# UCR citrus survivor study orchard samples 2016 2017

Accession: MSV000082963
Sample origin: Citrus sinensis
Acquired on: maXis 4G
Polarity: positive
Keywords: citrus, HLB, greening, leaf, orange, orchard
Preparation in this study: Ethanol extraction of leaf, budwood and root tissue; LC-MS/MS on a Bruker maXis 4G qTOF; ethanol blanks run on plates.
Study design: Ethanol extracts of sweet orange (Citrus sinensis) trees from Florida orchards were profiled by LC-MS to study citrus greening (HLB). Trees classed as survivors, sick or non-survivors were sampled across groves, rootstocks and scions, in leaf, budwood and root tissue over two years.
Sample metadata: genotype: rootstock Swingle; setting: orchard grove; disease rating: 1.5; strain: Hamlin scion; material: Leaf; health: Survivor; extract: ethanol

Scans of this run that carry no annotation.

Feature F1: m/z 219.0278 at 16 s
84.958 [9]
104.078 [8]
116.071 [9]
118.090 [5]
143.976 [6]
143.998 [15]
145.049 [5]
147.997 [6]
160.099 [10]
162.007 [11]
166.095 [5]
172.027 [5]
190.004 [7]
200.048 [18]
209.052 [7]
209.210 [7]
211.014 [8]
219.026 [100]

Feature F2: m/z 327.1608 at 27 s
121.065 [17]
145.043 [6]
201.061 [8]
213.059 [6]
238.092 [9]
239.073 [34]
240.077 [7]
241.055 [8]
243.110 [9]
255.055 [9]
259.098 [16]
271.095 [25]
281.112 [8]
285.116 [21]
297.115 [22]
298.124 [7]
302.941 [6]
327.163 [100]

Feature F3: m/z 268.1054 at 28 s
81.073 [7]
85.031 [32]
105.059 [7]
109.029 [7]
123.073 [7]
133.047 [7]
136.062 [100]
137.067 [12]
145.049 [43]
155.081 [9]
163.063 [19]
174.985 [7]
184.022 [7]
206.053 [7]
218.038 [9]
227.028 [6]
233.063 [6]
268.107 [65]

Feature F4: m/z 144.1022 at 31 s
84.959 [17]
92.015 [3]
98.068 [8]
102.973 [6]
104.011 [7]
117.938 [5]
122.015 [9]
125.991 [7]
133.967 [8]
144.104 [100]

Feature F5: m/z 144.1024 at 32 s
84.958 [10]
87.044 [6]
98.974 [5]
102.972 [13]
116.982 [4]
120.982 [6]
122.013 [4]
125.021 [8]
127.039 [7]
144.100 [100]

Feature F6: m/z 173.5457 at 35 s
85.028 [18]
110.013 [10]
127.040 [9]
128.026 [11]
130.982 [12]
132.001 [16]
134.059 [5]
139.027 [8]
140.037 [11]
148.042 [13]
149.030 [14]
149.938 [9]
150.017 [29]
155.003 [7]
161.015 [10]
162.036 [81]
171.042 [100]
171.891 [6]

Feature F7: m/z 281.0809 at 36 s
85.029 [31]
99.044 [14]
122.084 [12]
127.040 [21]
145.049 [100]
152.053 [12]
163.060 [27]
168.996 [12]
175.056 [16]
188.976 [11]
194.034 [17]
234.952 [15]
242.000 [11]
244.054 [12]
259.090 [11]
265.150 [11]
267.105 [31]
281.083 [71]

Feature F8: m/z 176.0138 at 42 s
89.942 [39]
125.011 [74]
134.990 [37]
135.048 [75]
138.967 [35]
147.043 [42]
150.012 [100]
152.039 [40]
156.961 [49]
157.999 [39]
158.998 [60]
176.012 [54]

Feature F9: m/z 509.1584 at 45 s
117.037 [9]
131.048 [6]
133.017 [6]
169.984 [9]
251.066 [23]
260.095 [10]
281.081 [100]
282.081 [15]
299.088 [18]
300.088 [8]
301.185 [6]
310.315 [11]
346.968 [6]
364.206 [7]
410.462 [6]
410.872 [7]
459.783 [6]
481.285 [8]

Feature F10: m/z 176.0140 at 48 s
84.960 [100]
96.995 [42]
122.021 [43]
125.002 [37]
130.945 [33]
140.958 [31]
141.041 [33]
148.812 [19]
148.975 [51]
150.020 [46]
156.964 [55]
158.004 [60]
161.033 [28]
166.982 [30]
170.044 [30]
176.012 [84]

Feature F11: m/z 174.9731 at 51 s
101.023 [8]
114.996 [15]
125.004 [19]
133.080 [6]
137.139 [5]
156.958 [6]
158.002 [18]
158.973 [7]
162.047 [11]
169.019 [6]
170.964 [8]
174.972 [100]

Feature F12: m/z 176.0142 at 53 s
84.961 [100]
95.079 [45]
99.003 [26]
106.992 [45]
115.056 [32]
116.975 [28]
125.004 [23]
129.017 [32]
145.950 [36]
147.054 [53]
150.000 [26]
150.017 [49]
156.978 [31]
157.986 [28]
158.006 [19]
158.979 [28]
170.962 [51]
176.016 [93]

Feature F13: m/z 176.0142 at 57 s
106.993 [72]
111.011 [59]
112.998 [100]
125.002 [69]
156.963 [86]
158.002 [79]
166.990 [93]
170.964 [97]
174.101 [38]

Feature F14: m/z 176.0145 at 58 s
84.961 [28]
106.994 [28]
133.100 [35]
133.986 [46]
138.944 [27]
156.964 [100]
157.999 [29]
161.039 [30]
161.093 [22]
176.011 [85]

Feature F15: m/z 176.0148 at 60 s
101.027 [37]
116.975 [70]
138.950 [57]
142.990 [87]
145.025 [53]
147.045 [73]
148.981 [43]
150.012 [73]
152.959 [93]
156.959 [97]
156.977 [83]
158.001 [47]
169.951 [77]
172.966 [100]

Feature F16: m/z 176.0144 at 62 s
78.996 [31]
84.959 [39]
91.048 [67]
102.964 [33]
106.991 [38]
115.036 [47]
125.004 [22]
139.951 [30]
148.975 [39]
149.999 [30]
151.986 [45]
156.967 [100]
158.007 [31]
158.077 [36]
158.182 [17]
158.960 [34]

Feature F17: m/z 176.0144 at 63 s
88.950 [19]
99.008 [43]
104.008 [28]
119.050 [41]
129.019 [22]
134.995 [40]
141.963 [29]
150.012 [30]
156.974 [28]
158.011 [69]
158.973 [100]
163.010 [20]
166.970 [20]
170.032 [35]

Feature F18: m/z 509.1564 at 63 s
122.028 [7]
178.059 [9]
192.983 [10]
237.035 [10]
251.069 [19]
252.076 [18]
258.128 [8]
269.079 [14]
279.234 [8]
281.079 [100]
282.087 [13]
283.080 [10]
287.007 [8]
292.980 [8]
299.091 [46]
304.872 [9]
443.025 [12]
507.216 [8]

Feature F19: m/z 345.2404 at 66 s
81.031 [47]
107.084 [42]
122.103 [47]
128.983 [43]
129.015 [82]
151.039 [100]
195.995 [42]
227.020 [55]
243.175 [98]
251.044 [43]
255.070 [42]
258.875 [58]
261.091 [53]
261.181 [88]
278.079 [47]
292.007 [65]
304.081 [42]
324.883 [50]

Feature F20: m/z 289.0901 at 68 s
87.098 [8]
124.991 [9]
127.040 [8]
128.066 [8]
142.997 [10]
169.015 [10]
207.065 [9]
229.085 [49]
230.087 [11]
235.066 [10]
243.044 [29]
245.118 [9]
251.069 [33]
268.016 [10]
271.063 [11]
287.084 [9]
287.113 [23]
289.090 [100]

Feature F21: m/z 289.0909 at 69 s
127.075 [11]
135.000 [17]
167.079 [10]
175.030 [9]
183.045 [9]
183.065 [9]
229.086 [21]
243.049 [43]
248.942 [9]
251.074 [15]
253.052 [11]
253.103 [10]
275.075 [25]
281.049 [11]
281.904 [12]
285.013 [11]
287.112 [23]
289.093 [100]

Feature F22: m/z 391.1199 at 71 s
127.038 [100]
145.053 [14]
155.982 [9]
191.015 [10]
205.057 [19]
215.018 [14]
229.088 [16]
255.062 [8]
265.039 [9]
332.896 [8]
347.137 [25]
349.147 [9]
371.023 [15]
375.088 [14]
375.118 [9]
389.175 [40]
389.253 [9]
391.122 [92]

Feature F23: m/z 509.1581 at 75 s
127.027 [11]
177.026 [11]
219.062 [12]
251.069 [34]
269.999 [10]
281.079 [100]
282.080 [15]
299.091 [44]
312.103 [11]
323.053 [12]
366.196 [12]
367.057 [12]
384.105 [11]
463.041 [14]
487.591 [11]
506.223 [15]
507.179 [15]
509.154 [11]

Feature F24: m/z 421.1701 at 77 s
82.052 [3]
84.084 [3]
129.089 [3]
134.997 [3]
160.063 [3]
173.049 [4]
177.031 [4]
179.051 [3]
205.049 [3]
206.060 [3]
265.083 [5]
282.002 [3]
308.105 [5]
363.133 [5]
366.697 [3]
368.121 [4]
419.147 [8]
421.169 [100]

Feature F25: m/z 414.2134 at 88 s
83.049 [6]
85.029 [6]
97.030 [7]
105.035 [7]
121.065 [34]
122.070 [6]
136.061 [10]
145.049 [7]
149.063 [5]
152.107 [24]
174.080 [8]
177.055 [5]
187.057 [4]
237.031 [4]
396.210 [8]
412.105 [12]
412.147 [9]
414.215 [100]

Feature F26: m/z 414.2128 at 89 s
97.025 [6]
109.026 [8]
121.066 [7]
127.043 [11]
130.087 [9]
136.061 [58]
152.111 [12]
161.029 [7]
174.077 [32]
177.054 [16]
177.131 [6]
263.110 [6]
308.229 [7]
397.197 [8]
412.114 [19]
412.144 [17]
412.205 [12]
414.217 [100]

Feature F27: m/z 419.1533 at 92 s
97.025 [5]
107.050 [14]
139.042 [5]
141.017 [7]
145.028 [6]
145.047 [6]
151.037 [5]
153.053 [5]
177.054 [30]
203.105 [6]
209.082 [15]
227.092 [40]
228.098 [5]
239.126 [6]
357.154 [6]
361.116 [5]
417.152 [7]
419.154 [100]

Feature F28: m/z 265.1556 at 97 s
99.046 [8]
140.049 [12]
145.028 [31]
149.050 [9]
156.043 [8]
161.085 [8]
177.054 [100]
178.061 [8]
197.022 [9]
203.002 [8]
203.068 [8]
204.047 [10]
213.047 [9]
219.077 [8]
223.062 [9]
243.071 [8]
244.995 [9]
265.159 [93]

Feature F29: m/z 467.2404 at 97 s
127.039 [4]
160.078 [9]
163.039 [32]
177.052 [5]
178.084 [5]
220.098 [6]
229.087 [7]
231.040 [4]
325.093 [16]
368.049 [4]
369.062 [4]
373.044 [5]
388.083 [4]
425.031 [4]
443.051 [7]
465.192 [5]
465.226 [8]
467.239 [100]

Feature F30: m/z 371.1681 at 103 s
81.036 [9]
106.026 [44]
109.028 [11]
124.039 [36]
147.045 [61]
148.051 [8]
177.056 [32]
208.061 [10]
224.999 [7]
231.081 [8]
250.072 [49]
265.094 [8]
268.083 [73]
271.096 [10]
297.117 [17]
322.155 [9]
327.151 [13]
371.167 [100]

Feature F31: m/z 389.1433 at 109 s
85.028 [17]
93.069 [12]
125.095 [13]
131.087 [13]
133.107 [26]
175.114 [13]
177.055 [46]
191.079 [10]
193.120 [18]
211.129 [10]
215.075 [10]
229.081 [12]
230.092 [11]
303.072 [11]
303.105 [64]
304.112 [10]
387.099 [10]
389.142 [100]

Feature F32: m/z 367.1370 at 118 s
145.051 [5]
149.065 [5]
168.107 [5]
175.064 [6]
176.041 [10]
187.139 [5]
207.067 [6]
259.078 [5]
263.127 [31]
264.135 [8]
267.998 [7]
292.033 [5]
294.909 [5]
305.142 [7]
305.173 [6]
319.940 [5]
365.127 [10]
367.140 [100]

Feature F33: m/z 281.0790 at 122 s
83.050 [17]
120.045 [17]
121.065 [22]
133.109 [12]
152.164 [14]
167.072 [26]
177.062 [13]
180.074 [13]
192.965 [13]
219.021 [16]
223.116 [18]
235.168 [13]
241.055 [16]
261.069 [13]
267.043 [13]
272.063 [13]
279.182 [17]
281.079 [100]

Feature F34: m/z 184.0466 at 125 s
97.972 [19]
102.948 [10]
113.963 [57]
114.969 [9]
114.994 [7]
131.975 [17]
140.994 [7]
141.961 [22]
148.076 [14]
156.964 [7]
159.968 [100]
167.036 [8]
170.040 [19]
174.990 [8]
175.985 [12]
177.980 [24]
179.045 [9]
182.059 [9]

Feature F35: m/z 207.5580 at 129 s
91.054 [15]
98.978 [20]
147.046 [29]
148.049 [12]
153.053 [14]
158.998 [23]
167.010 [13]
175.035 [11]
177.009 [10]
177.047 [11]
179.081 [13]
185.051 [14]
187.094 [20]
191.025 [14]
195.018 [14]
196.016 [14]
196.049 [100]
205.051 [13]

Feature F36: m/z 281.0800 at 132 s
95.049 [9]
149.024 [7]
160.041 [9]
210.048 [8]
219.021 [11]
227.048 [10]
231.058 [10]
239.074 [8]
253.070 [10]
254.048 [8]
259.058 [7]
259.082 [7]
260.049 [7]
261.114 [7]
263.062 [7]
268.054 [8]
270.014 [9]
281.080 [100]

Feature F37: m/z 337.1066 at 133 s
85.029 [6]
107.049 [9]
128.070 [8]
133.090 [7]
159.038 [7]
176.049 [7]
191.014 [7]
215.014 [7]
215.036 [8]
226.049 [7]
254.039 [7]
262.120 [7]
269.061 [8]
273.032 [9]
296.079 [7]
308.087 [7]
335.076 [8]
337.105 [100]

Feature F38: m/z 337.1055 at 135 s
81.034 [9]
87.098 [8]
91.053 [43]
109.028 [17]
127.039 [39]
137.064 [8]
143.082 [10]
163.057 [11]
177.097 [8]
190.085 [7]
199.072 [8]
211.068 [7]
231.048 [25]
233.084 [12]
289.146 [8]
306.079 [11]
335.076 [8]
337.104 [100]

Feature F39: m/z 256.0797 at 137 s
95.084 [17]
98.975 [24]
119.088 [35]
147.118 [30]
158.995 [32]
177.006 [45]
189.125 [26]
191.022 [28]
195.022 [16]
202.988 [27]
205.052 [15]
207.138 [100]
208.144 [17]
219.020 [16]
229.052 [37]
234.069 [16]
244.998 [22]
256.078 [26]

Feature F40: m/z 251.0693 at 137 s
97.029 [20]
144.053 [13]
145.035 [11]
147.079 [13]
161.050 [14]
181.075 [15]
185.085 [11]
200.031 [14]
204.034 [12]
206.076 [16]
216.919 [14]
221.030 [18]
221.063 [13]
227.063 [11]
232.071 [18]
234.959 [26]
241.086 [12]
251.071 [100]

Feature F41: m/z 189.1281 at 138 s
109.065 [8]
131.050 [9]
133.104 [7]
141.064 [9]
145.102 [17]
147.114 [16]
147.131 [12]
156.081 [5]
156.095 [6]
159.081 [5]
159.118 [8]
161.045 [12]
171.115 [11]
173.010 [6]
189.129 [100]

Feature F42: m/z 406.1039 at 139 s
85.027 [11]
129.051 [6]
153.018 [7]
154.025 [5]
157.122 [9]
219.072 [6]
252.046 [5]
261.055 [12]
325.068 [6]
331.074 [6]
333.076 [12]
334.090 [6]
353.024 [5]
359.047 [9]
377.057 [11]
378.060 [6]
395.065 [11]
406.108 [100]

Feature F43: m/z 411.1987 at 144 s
85.027 [4]
159.029 [6]
163.035 [3]
181.084 [4]
186.092 [4]
188.097 [6]
199.011 [4]
223.106 [4]
261.031 [3]
262.039 [4]
263.043 [4]
270.060 [4]
295.064 [4]
315.079 [4]
320.061 [6]
329.160 [3]
366.132 [4]
411.201 [100]

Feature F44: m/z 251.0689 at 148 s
86.033 [9]
113.058 [9]
127.040 [15]
129.044 [10]
135.107 [9]
142.035 [14]
151.112 [12]
157.097 [13]
164.059 [13]
168.058 [11]
181.095 [9]
209.953 [13]
218.068 [15]
220.070 [10]
234.953 [15]
243.111 [12]
244.112 [12]
251.071 [100]

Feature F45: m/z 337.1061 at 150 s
127.039 [6]
152.104 [5]
159.068 [12]
179.026 [6]
193.051 [9]
193.163 [7]
195.023 [7]
219.099 [5]
224.047 [6]
264.208 [6]
266.044 [7]
278.067 [5]
287.058 [9]
289.241 [7]
294.930 [11]
308.906 [8]
328.090 [6]
337.105 [100]

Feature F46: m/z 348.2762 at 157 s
90.055 [6]
122.057 [6]
189.132 [6]
203.058 [7]
219.022 [6]
229.104 [7]
256.081 [8]
282.101 [8]
287.067 [9]
293.064 [7]
296.080 [9]
299.059 [7]
311.101 [6]
325.075 [7]
326.091 [7]
329.059 [8]
330.257 [7]
348.277 [100]

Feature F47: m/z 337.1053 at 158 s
85.028 [7]
154.129 [6]
171.027 [7]
177.063 [8]
196.037 [10]
222.027 [7]
224.034 [9]
229.090 [6]
237.027 [9]
247.011 [7]
253.068 [6]
273.076 [10]
276.078 [6]
294.916 [6]
312.930 [6]
317.130 [8]
335.135 [12]
337.105 [100]

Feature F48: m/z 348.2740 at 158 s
105.035 [12]
122.067 [10]
127.042 [18]
141.011 [9]
151.099 [9]
185.129 [12]
187.025 [11]
189.013 [10]
229.081 [9]
233.102 [9]
246.084 [9]
273.079 [34]
276.048 [10]
279.025 [11]
302.072 [9]
328.060 [12]
328.083 [18]
348.272 [100]

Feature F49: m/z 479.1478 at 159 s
166.127 [12]
191.037 [9]
197.101 [10]
209.132 [12]
211.166 [10]
251.069 [100]
252.077 [15]
261.027 [10]
269.078 [17]
279.040 [10]
283.042 [10]
303.069 [35]
318.099 [52]
319.706 [11]
396.077 [10]
405.080 [10]
477.096 [19]
477.141 [20]

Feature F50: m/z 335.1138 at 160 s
81.032 [54]
139.009 [67]
149.060 [69]
150.064 [59]
151.046 [54]
157.985 [74]
185.094 [61]
189.032 [100]
195.027 [72]
207.149 [65]
217.089 [93]
267.097 [69]
287.121 [54]
289.752 [69]
298.081 [61]
306.081 [59]
313.922 [70]
323.043 [81]

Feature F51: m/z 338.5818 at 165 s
97.966 [28]
109.031 [37]
110.943 [33]
133.094 [29]
173.053 [43]
177.054 [36]
187.037 [38]
204.092 [39]
243.095 [39]
271.058 [85]
272.062 [39]
288.102 [36]
291.134 [35]
296.916 [37]
308.110 [35]
314.932 [35]
318.069 [100]
327.079 [29]

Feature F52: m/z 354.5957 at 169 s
85.028 [31]
137.062 [14]
153.016 [40]
177.061 [33]
179.017 [22]
185.023 [16]
186.015 [15]
231.052 [20]
253.048 [14]
261.056 [14]
268.063 [14]
303.086 [95]
325.072 [30]
327.928 [15]
333.073 [25]
334.084 [81]
334.344 [16]
343.089 [100]

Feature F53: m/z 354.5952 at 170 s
137.057 [10]
143.003 [29]
153.017 [33]
161.018 [7]
177.058 [20]
201.052 [9]
203.027 [20]
205.035 [8]
219.015 [8]
256.039 [9]
285.075 [14]
293.098 [8]
303.089 [48]
325.079 [97]
334.084 [64]
334.295 [8]
343.091 [100]
343.961 [8]

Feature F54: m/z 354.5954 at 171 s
123.039 [12]
128.985 [16]
177.056 [33]
179.029 [14]
183.034 [12]
209.072 [15]
286.032 [13]
289.956 [13]
301.072 [15]
303.091 [31]
304.078 [15]
325.031 [13]
325.071 [32]
327.014 [13]
334.083 [45]
342.062 [12]
343.086 [100]
349.098 [16]

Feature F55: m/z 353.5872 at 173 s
85.028 [19]
98.976 [15]
103.073 [10]
123.081 [16]
135.039 [15]
147.000 [12]
201.062 [17]
230.080 [13]
237.026 [16]
258.058 [11]
286.043 [22]
296.148 [11]
301.071 [100]
302.080 [27]
318.031 [16]
324.066 [11]
333.076 [43]
342.082 [17]

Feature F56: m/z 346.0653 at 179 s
121.064 [15]
121.103 [19]
125.057 [22]
158.997 [19]
165.032 [14]
203.200 [13]
205.124 [24]
219.017 [13]
220.033 [13]
244.176 [13]
245.110 [19]
272.072 [13]
315.068 [25]
332.049 [46]
333.064 [15]
337.060 [13]
344.141 [15]
346.066 [100]

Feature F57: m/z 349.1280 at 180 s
127.004 [12]
167.077 [9]
175.041 [8]
182.083 [11]
231.028 [7]
239.034 [9]
245.098 [7]
245.119 [18]
246.122 [8]
269.104 [9]
279.122 [7]
293.034 [10]
293.067 [8]
299.910 [8]
340.131 [10]
347.073 [12]
347.164 [7]
349.132 [100]

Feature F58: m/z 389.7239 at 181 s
86.097 [13]
105.067 [6]
158.999 [6]
193.044 [6]
207.070 [8]
219.016 [16]
247.111 [6]
340.207 [9]
340.672 [7]
343.115 [6]
349.141 [11]
351.202 [6]
354.213 [10]
354.704 [9]
361.078 [6]
368.205 [6]
376.235 [10]
389.723 [100]

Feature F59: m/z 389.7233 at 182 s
137.094 [18]
138.064 [11]
177.057 [10]
195.112 [10]
237.138 [11]
247.088 [12]
257.037 [10]
263.089 [17]
275.064 [15]
297.177 [10]
306.125 [11]
349.139 [11]
367.086 [17]
376.232 [25]
376.979 [10]
383.124 [14]
387.114 [13]
389.724 [100]

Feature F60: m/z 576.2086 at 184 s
145.029 [9]
147.046 [5]
149.060 [5]
152.108 [12]
153.061 [5]
158.143 [5]
167.114 [5]
177.056 [66]
178.055 [11]
178.086 [5]
183.100 [5]
271.063 [5]
328.154 [88]
329.158 [14]
345.243 [15]
349.137 [9]
400.168 [11]
576.214 [100]
